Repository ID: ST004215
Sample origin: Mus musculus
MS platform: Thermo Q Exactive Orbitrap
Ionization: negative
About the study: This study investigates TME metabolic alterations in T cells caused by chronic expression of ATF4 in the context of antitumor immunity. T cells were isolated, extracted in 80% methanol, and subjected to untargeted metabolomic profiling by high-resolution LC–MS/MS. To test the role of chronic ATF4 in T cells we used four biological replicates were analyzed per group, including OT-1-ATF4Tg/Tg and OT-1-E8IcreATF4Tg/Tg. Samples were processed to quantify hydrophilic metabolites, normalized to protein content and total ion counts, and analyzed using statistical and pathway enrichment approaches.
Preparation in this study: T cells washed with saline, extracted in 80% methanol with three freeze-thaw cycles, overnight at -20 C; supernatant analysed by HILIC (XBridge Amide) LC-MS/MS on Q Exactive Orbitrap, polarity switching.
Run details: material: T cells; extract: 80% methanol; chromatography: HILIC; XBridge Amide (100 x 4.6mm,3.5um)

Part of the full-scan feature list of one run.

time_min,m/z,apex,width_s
22.65,96.9696,1.2e6,9
22.74,121.0294,1.9e6,48
22.77,60.0170,1.6e6,37
22.89,90.0278,8.1e5,42
22.97,60.0171,1.4e6,12
23.00,61.0180,7.3e5,7
23.03,96.9696,1.2e6,19
23.24,60.0171,1.5e6,7
23.24,96.9696,1.1e6,14
23.30,60.0170,1.6e6,7
23.54,121.0294,1.8e6,21
23.54,96.9696,1.2e6,16
23.63,89.0246,2.0e7,12
23.63,96.9696,1.2e6,9
23.75,141.0169,2.7e6,68
23.75,128.0353,1.6e6,46
23.84,60.0170,1.5e6,48
23.92,89.0247,1.5e7,7
23.92,96.9696,1.2e6,29
23.92,120.0383,9.3e5,9
23.99,89.0246,1.7e7,13
24.07,141.0169,2.3e6,41
24.25,60.0171,1.3e6,13
24.37,89.0246,1.5e7,16
24.40,121.0294,1.6e6,22
24.40,128.0353,1.4e6,14
24.46,60.0171,1.4e6,9
24.55,96.9696,1.3e6,16
24.61,89.0246,1.5e7,9
24.64,155.0017,3.2e6,243
24.64,60.0170,1.9e6,14
24.78,116.0717,4.0e6,21
24.78,60.0170,2.3e6,19
24.84,131.0905,6.2e5,42
24.90,89.0246,2.0e7,16
24.90,122.0247,6.6e5,11
24.93,131.0713,6.6e6,23
24.93,120.0382,1.9e6,12
